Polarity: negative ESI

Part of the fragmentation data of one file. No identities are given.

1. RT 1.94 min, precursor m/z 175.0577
175.0579	1000

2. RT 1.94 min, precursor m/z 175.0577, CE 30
146.9583	1000
118.9633	251
87.0061	213
175.0581	80
85.0632	68
113.0578	50

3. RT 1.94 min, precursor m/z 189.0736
189.0737	1000

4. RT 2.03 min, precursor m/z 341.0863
341.0866	1000

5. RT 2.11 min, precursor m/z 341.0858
341.0858	1000

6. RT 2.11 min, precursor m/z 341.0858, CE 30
161.0210	1000
179.0323	651
341.0841	376

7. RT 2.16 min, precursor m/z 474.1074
474.1074	1000

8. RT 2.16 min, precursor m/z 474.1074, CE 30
393.0786	1000
300.0248	383

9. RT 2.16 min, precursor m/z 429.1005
429.1010	1000
364.9990	310
366.0028	37

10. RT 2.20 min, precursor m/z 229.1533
229.1534	1000

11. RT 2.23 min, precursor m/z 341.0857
341.0857	1000

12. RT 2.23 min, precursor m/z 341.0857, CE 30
161.0213	1000
179.0325	797

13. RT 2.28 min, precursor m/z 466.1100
466.1102	1000

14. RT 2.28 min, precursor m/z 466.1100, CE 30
385.0831	1000

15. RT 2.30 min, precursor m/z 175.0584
175.0586	1000

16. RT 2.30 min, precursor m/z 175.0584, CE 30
115.0372	1000
146.9582	674
175.0581	514
113.0579	403
85.0632	388
118.9633	175
157.0475	99
131.0681	73
96.8600	37

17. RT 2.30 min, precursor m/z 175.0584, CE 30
146.9581	1000
118.9633	249
115.0370	184
175.0578	104
113.0580	76
85.0633	70
100.9231	32

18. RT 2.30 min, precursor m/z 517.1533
517.1535	1000

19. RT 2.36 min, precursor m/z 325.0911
325.0912	1000

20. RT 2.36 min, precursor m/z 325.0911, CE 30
145.0262	1000
163.0371	531
119.0475	447
96.8607	347

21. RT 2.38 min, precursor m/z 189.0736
189.0736	1000

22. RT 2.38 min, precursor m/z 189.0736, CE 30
115.0375	1000
160.8900	953
144.8954	785
99.0788	764
189.0734	667
96.8633	516
100.9507	455
118.9917	384
96.8565	354

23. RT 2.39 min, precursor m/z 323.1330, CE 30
323.1325	1000
59.0118	165
71.0115	148
89.0218	128
101.0216	112

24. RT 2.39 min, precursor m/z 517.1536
293.1229	1000
323.1330	599
294.1257	102
517.1540	64
324.1360	59
392.0383	48

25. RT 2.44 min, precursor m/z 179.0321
179.0324	1000

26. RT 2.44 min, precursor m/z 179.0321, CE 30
135.0423	1000
179.0318	196
134.9851	159
90.9954	71

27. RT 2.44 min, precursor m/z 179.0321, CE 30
135.0422	1000
134.9850	685
90.9954	268
179.0316	246
96.8584	168
71.0113	57
59.0116	47
96.8652	39

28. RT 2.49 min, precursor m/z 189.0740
189.0742	1000

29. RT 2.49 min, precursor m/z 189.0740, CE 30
87.0061	1000
189.0742	452
99.0787	205
127.0727	102
160.8894	85
144.8944	62
101.0582	56
100.9505	49

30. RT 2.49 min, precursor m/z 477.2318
477.2319	1000
